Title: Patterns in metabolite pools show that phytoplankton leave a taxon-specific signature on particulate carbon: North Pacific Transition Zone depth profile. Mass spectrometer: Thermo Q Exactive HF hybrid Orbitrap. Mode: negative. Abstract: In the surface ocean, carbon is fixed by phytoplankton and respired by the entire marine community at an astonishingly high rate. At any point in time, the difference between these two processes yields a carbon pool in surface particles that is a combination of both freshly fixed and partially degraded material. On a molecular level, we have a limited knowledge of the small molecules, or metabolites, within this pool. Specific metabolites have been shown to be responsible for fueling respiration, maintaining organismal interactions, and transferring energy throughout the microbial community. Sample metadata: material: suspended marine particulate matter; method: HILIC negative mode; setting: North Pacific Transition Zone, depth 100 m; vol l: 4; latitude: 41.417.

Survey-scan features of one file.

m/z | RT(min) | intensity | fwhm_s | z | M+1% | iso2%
60.008 | 17.82 | 2.3e6 | 45 | - | - | -
106.040 | 17.87 | 3.1e6 | 8 | 1 | 6 | -
109.040 | 17.87 | 9.7e5 | 8 | - | - | -
83.024 | 17.87 | 7.6e5 | 4 | - | - | -
132.056 | 17.87 | 5.9e5 | 8 | - | - | -
135.944 | 17.87 | 5.7e5 | 76 | - | - | -
107.035 | 17.89 | 1.1e6 | 8 | - | - | -
65.013 | 17.90 | 5.4e5 | 6 | - | - | -
68.013 | 17.90 | 5.3e5 | 7 | - | - | -
60.967 | 18.00 | 9.3e5 | 5 | - | - | -
115.076 | 18.04 | 5.5e5 | 146 | - | - | -
60.983 | 18.06 | 1.1e6 | 20 | - | - | -
107.035 | 18.06 | 9.0e5 | 7 | - | - | -
98.966 | 18.10 | 5.4e6 | 9 | - | - | -
98.966 | 18.17 | 4.6e6 | 7 | - | - | -
83.024 | 18.18 | 1.1e6 | 11 | - | - | -
60.967 | 18.21 | 1.2e6 | 6 | - | - | -
61.017 | 18.21 | 9.3e5 | 7 | - | - | -
118.941 | 18.21 | 6.9e5 | 103 | - | - | -
98.966 | 18.26 | 4.6e6 | 5 | - | - | -
132.056 | 18.26 | 5.8e5 | 16 | - | - | -
106.040 | 18.31 | 2.6e6 | 19 | - | - | -
60.870 | 18.32 | 6.5e5 | 11 | - | - | -
98.966 | 18.35 | 4.1e6 | 11 | - | - | -
60.983 | 18.35 | 1.1e6 | 8 | - | - | -
125.899 | 18.40 | 6.1e5 | 106 | - | - | -
132.056 | 18.45 | 5.9e5 | 8 | - | - | -
148.051 | 18.45 | 5.1e5 | 6 | - | - | -
98.966 | 18.53 | 4.0e6 | 9 | - | - | -
60.983 | 18.56 | 1.1e6 | 14 | - | - | -
114.935 | 18.57 | 8.6e5 | 65 | - | - | -
61.017 | 18.64 | 6.2e5 | 14 | - | - | -
60.870 | 18.65 | 7.7e5 | 16 | - | - | -
106.040 | 18.67 | 3.4e6 | 7 | - | - | -
107.035 | 18.67 | 1.2e6 | 6 | - | - | -
132.056 | 18.67 | 7.3e5 | 6 | - | - | -
118.941 | 18.70 | 6.8e5 | 33 | - | - | -
60.983 | 18.72 | 1.2e6 | 11 | - | - | -
60.008 | 18.75 | 2.2e6 | 5 | - | - | -
60.870 | 18.75 | 6.5e5 | 10 | - | - | -
123.901 | 18.78 | 1.2e6 | 31 | - | - | -
98.966 | 18.80 | 4.5e6 | 21 | - | - | -
60.967 | 18.89 | 1.3e6 | 7 | - | - | -
61.018 | 18.89 | 5.9e5 | 10 | - | - | -
106.040 | 18.92 | 4.8e6 | 5 | - | - | -
107.035 | 18.92 | 1.7e6 | 5 | - | - | -
109.040 | 18.92 | 1.6e6 | 4 | - | - | -
61.001 | 18.94 | 5.3e5 | 9 | - | - | -
60.870 | 18.97 | 7.4e5 | 15 | - | - | -
98.955 | 18.97 | 6.7e5 | 19 | - | - | -
83.024 | 19.00 | 1.5e6 | 10 | - | - | -
61.001 | 19.02 | 1.3e6 | 69 | - | - | -
61.017 | 19.02 | 9.6e5 | 10 | - | - | -
82.029 | 19.02 | 5.1e5 | 7 | - | - | -
68.013 | 19.03 | 7.6e5 | 7 | - | - | -
136.051 | 19.03 | 6.1e5 | 10 | - | - | -
91.029 | 19.03 | 5.6e5 | 13 | - | - | -
60.983 | 19.05 | 1.3e6 | 23 | - | - | -
132.056 | 19.05 | 7.5e5 | 10 | - | - | -
60.870 | 19.13 | 6.8e5 | 5 | - | - | -
118.941 | 19.18 | 7.4e5 | 32 | - | - | -
114.935 | 19.22 | 8.1e5 | 171 | - | - | -
106.040 | 19.27 | 4.7e6 | 6 | 1 | 6 | -
107.035 | 19.27 | 1.7e6 | 4 | - | - | -
109.040 | 19.27 | 1.3e6 | 6 | - | - | -
83.024 | 19.27 | 1.2e6 | 6 | - | - | -
60.983 | 19.27 | 1.1e6 | 13 | - | - | -
145.051 | 19.27 | 7.8e5 | 6 | - | - | -
132.056 | 19.27 | 7.5e5 | 6 | - | - | -
91.029 | 19.27 | 6.9e5 | 6 | - | - | -
148.051 | 19.27 | 5.3e5 | 10 | - | - | -
60.967 | 19.38 | 1.2e6 | 8 | - | - | -
123.901 | 19.38 | 1.2e6 | 14 | - | - | -
60.870 | 19.40 | 8.8e5 | 5 | - | - | -
238.892 | 19.40 | 8.5e5 | 11 | - | - | -
61.017 | 19.40 | 4.9e5 | 13 | - | - | -
61.002 | 19.45 | 5.0e5 | 8 | - | - | -
96.959 | 19.46 | 4.9e6 | 6 | - | - | -
60.870 | 19.49 | 7.5e5 | 6 | - | - | -
61.115 | 19.51 | 8.7e5 | 82 | - | - | -
82.029 | 19.62 | 4.9e5 | 5 | - | - | -
106.040 | 19.63 | 3.3e6 | 7 | 1 | 6 | -
107.035 | 19.63 | 1.3e6 | 5 | - | - | -
109.040 | 19.63 | 1.3e6 | 10 | - | - | -
83.024 | 19.63 | 1.1e6 | 7 | - | - | -
132.056 | 19.63 | 6.8e5 | 8 | - | - | -
145.051 | 19.63 | 6.4e5 | 5 | - | - | -
68.013 | 19.63 | 6.0e5 | 5 | - | - | -
96.959 | 19.67 | 4.8e6 | 9 | - | - | -
96.959 | 19.73 | 4.1e6 | 7 | - | - | -
60.983 | 19.84 | 1.2e6 | 12 | - | - | -
98.966 | 19.85 | 4.4e6 | 148 | - | - | -
96.959 | 19.90 | 4.5e6 | 15 | - | - | -
166.054 | 19.98 | 1.2e6 | 382 | - | - | -
60.008 | 20.06 | 2.2e6 | 121 | - | - | -
60.967 | 20.06 | 1.0e6 | 8 | - | - | -
60.983 | 20.07 | 1.2e6 | 7 | - | - | -
96.959 | 20.09 | 3.9e6 | 11 | - | - | -
60.870 | 20.11 | 7.2e5 | 11 | - | - | -
61.017 | 20.12 | 8.7e5 | 22 | - | - | -
61.001 | 20.14 | 1.1e6 | 21 | - | - | -
60.992 | 20.17 | 6.8e8 | 652 | - | - | -
106.040 | 20.22 | 4.1e6 | 15 | 1 | 6 | -
107.035 | 20.22 | 1.7e6 | 8 | - | - | -
83.024 | 20.22 | 1.5e6 | 6 | - | - | -
145.051 | 20.22 | 8.6e5 | 4 | - | - | -
68.013 | 20.22 | 7.1e5 | 7 | - | - | -
65.013 | 20.22 | 6.1e5 | 6 | - | - | -
136.051 | 20.22 | 6.1e5 | 5 | - | - | -
92.024 | 20.22 | 5.8e5 | 5 | - | - | -
148.051 | 20.22 | 5.5e5 | 5 | - | - | -
96.959 | 20.28 | 3.6e6 | 10 | - | - | -
60.870 | 20.28 | 6.6e5 | 8 | - | - | -
60.967 | 20.33 | 1.3e6 | 13 | - | - | -
61.001 | 20.36 | 1.1e6 | 7 | - | - | -
60.983 | 20.41 | 1.0e6 | 8 | - | - | -
96.959 | 20.52 | 3.9e6 | 8 | - | - | -
60.870 | 20.52 | 8.2e5 | 6 | - | - | -
60.983 | 20.53 | 1.1e6 | 8 | - | - | -
125.899 | 20.53 | 6.3e5 | 85 | - | - | -
94.980 | 20.61 | 7.5e5 | 418 | - | - | -
62.996 | 20.63 | 7.5e6 | 433 | - | - | -
60.967 | 20.64 | 8.8e5 | 6 | - | - | -
60.983 | 20.66 | 1.2e6 | 15 | - | - | -
60.967 | 20.67 | 6.6e5 | 7 | - | - | -
156.943 | 20.69 | 5.2e5 | 126 | - | - | -
60.983 | 20.70 | 8.7e5 | 9 | - | - | -
222.915 | 20.74 | 4.9e5 | 112 | - | - | -
60.870 | 20.81 | 7.3e5 | 25 | - | - | -
60.967 | 20.83 | 1.3e6 | 9 | - | - | -
61.017 | 20.83 | 9.5e5 | 8 | - | - | -
96.959 | 20.89 | 3.3e6 | 18 | - | - | -
61.002 | 20.91 | 6.4e5 | 6 | - | - | -
60.983 | 21.00 | 1.2e6 | 9 | - | - | -
90.970 | 21.02 | 1.4e6 | 165 | - | - | -
80.964 | 21.10 | 1.2e6 | 198 | - | - | -
60.967 | 21.13 | 1.3e6 | 9 | - | - | -
107.035 | 21.16 | 1.7e6 | 5 | - | - | -
132.056 | 21.16 | 1.1e6 | 14 | - | - | -
135.944 | 21.22 | 5.5e5 | 71 | - | - | -
60.983 | 21.24 | 1.3e6 | 10 | - | - | -
96.959 | 21.27 | 3.4e6 | 15 | - | - | -
61.001 | 21.27 | 7.6e5 | 5 | - | - | -
60.870 | 21.27 | 7.4e5 | 20 | - | - | -
61.018 | 21.27 | 5.6e5 | 19 | - | - | -
115.076 | 21.29 | 5.0e5 | 173 | - | - | -
60.983 | 21.36 | 1.2e6 | 11 | - | - | -
68.013 | 21.38 | 6.9e5 | 9 | - | - | -
90.970 | 21.39 | 1.2e6 | 42 | - | - | -
106.040 | 21.47 | 5.8e6 | 15 | - | - | -
107.035 | 21.47 | 2.1e6 | 18 | - | - | -
132.056 | 21.47 | 1.1e6 | 26 | - | - | -
145.051 | 21.47 | 8.8e5 | 14 | - | - | -
131.036 | 21.47 | 6.4e5 | 5 | - | - | -
118.040 | 21.47 | 5.5e5 | 6 | - | - | -
120.056 | 21.47 | 5.1e5 | 8 | - | - | -
121.051 | 21.47 | 5.1e5 | 5 | - | - | -
60.967 | 21.49 | 7.5e5 | 10 | - | - | -
60.870 | 21.50 | 7.5e5 | 17 | - | - | -
98.966 | 21.55 | 3.2e6 | 7 | - | - | -
96.959 | 21.60 | 3.2e6 | 7 | - | - | -
61.995 | 21.71 | 1.0e7 | 652 | - | - | -
61.001 | 21.72 | 9.8e5 | 8 | - | - | -
100.985 | 21.74 | 1.1e6 | 13 | - | - | -
60.967 | 21.74 | 9.9e5 | 11 | - | - | -
96.959 | 21.76 | 2.9e6 | 7 | - | - | -
60.870 | 21.77 | 7.5e5 | 11 | - | - | -
98.966 | 21.83 | 2.6e6 | 22 | - | - | -
132.867 | 21.83 | 4.9e5 | 22 | - | - | -
60.967 | 21.91 | 8.6e5 | 5 | - | - | -
61.001 | 21.93 | 1.3e6 | 9 | - | - | -
100.985 | 21.94 | 8.7e6 | 6 | - | - | -
144.975 | 21.94 | 2.8e6 | 6 | - | - | -
80.011 | 21.94 | 2.2e6 | 5 | - | - | -
84.990 | 21.94 | 9.1e5 | 5 | - | - | -
162.960 | 21.96 | 9.1e6 | 4 | - | - | -
166.957 | 21.96 | 4.5e6 | 5 | - | - | -
122.967 | 21.96 | 3.3e6 | 5 | - | - | -
106.040 | 21.97 | 8.9e7 | 4 | 1 | 5 | -
107.035 | 21.97 | 3.5e7 | 4 | - | - | -
109.040 | 21.97 | 2.9e7 | 4 | - | - | -
91.029 | 21.97 | 1.7e7 | 3 | - | - | -
122.035 | 21.97 | 1.6e7 | 3 | - | - | -
92.024 | 21.97 | 1.5e7 | 3 | - | - | -
145.051 | 21.97 | 1.3e7 | 4 | - | - | -
148.051 | 21.97 | 1.2e7 | 4 | - | - | -
132.056 | 21.97 | 1.2e7 | 4 | - | - | -
136.051 | 21.97 | 1.2e7 | 4 | - | - | -
134.035 | 21.97 | 1.1e7 | 3 | - | - | -
131.036 | 21.97 | 9.5e6 | 4 | - | - | -
163.062 | 21.97 | 7.2e6 | 4 | - | - | -
90.009 | 21.97 | 6.8e6 | 5 | - | - | -
124.051 | 21.97 | 6.6e6 | 4 | - | - | -
110.035 | 21.97 | 6.4e6 | 3 | - | - | -
121.051 | 21.97 | 6.4e6 | 4 | - | - | -
105.045 | 21.97 | 6.4e6 | 5 | - | - | -
120.056 | 21.97 | 6.3e6 | 5 | - | - | -
118.040 | 21.97 | 6.1e6 | 5 | - | - | -
133.051 | 21.97 | 5.8e6 | 4 | - | - | -
121.040 | 21.97 | 5.7e6 | 5 | - | - | -
130.040 | 21.97 | 5.4e6 | 4 | - | - | -
150.067 | 21.97 | 5.1e6 | 4 | - | - | -
175.062 | 21.97 | 4.9e6 | 5 | - | - | -
123.056 | 21.97 | 4.6e6 | 5 | - | - | -
81.045 | 21.97 | 4.6e6 | 4 | - | - | -
82.040 | 21.97 | 4.5e6 | 4 | - | - | -
149.046 | 21.97 | 4.5e6 | 5 | - | - | -
157.051 | 21.97 | 4.3e6 | 5 | - | - | -
159.067 | 21.97 | 4.1e6 | 5 | - | - | -
162.067 | 21.97 | 3.5e6 | 5 | - | - | -
189.078 | 21.97 | 3.3e6 | 6 | - | - | -
171.067 | 21.97 | 2.9e6 | 5 | - | - | -
111.055 | 21.97 | 2.7e6 | 5 | - | - | -
138.067 | 21.97 | 2.6e6 | 5 | - | - | -
178.062 | 21.97 | 2.3e6 | 5 | - | - | -
121.027 | 21.97 | 1.1e6 | 4 | - | - | -
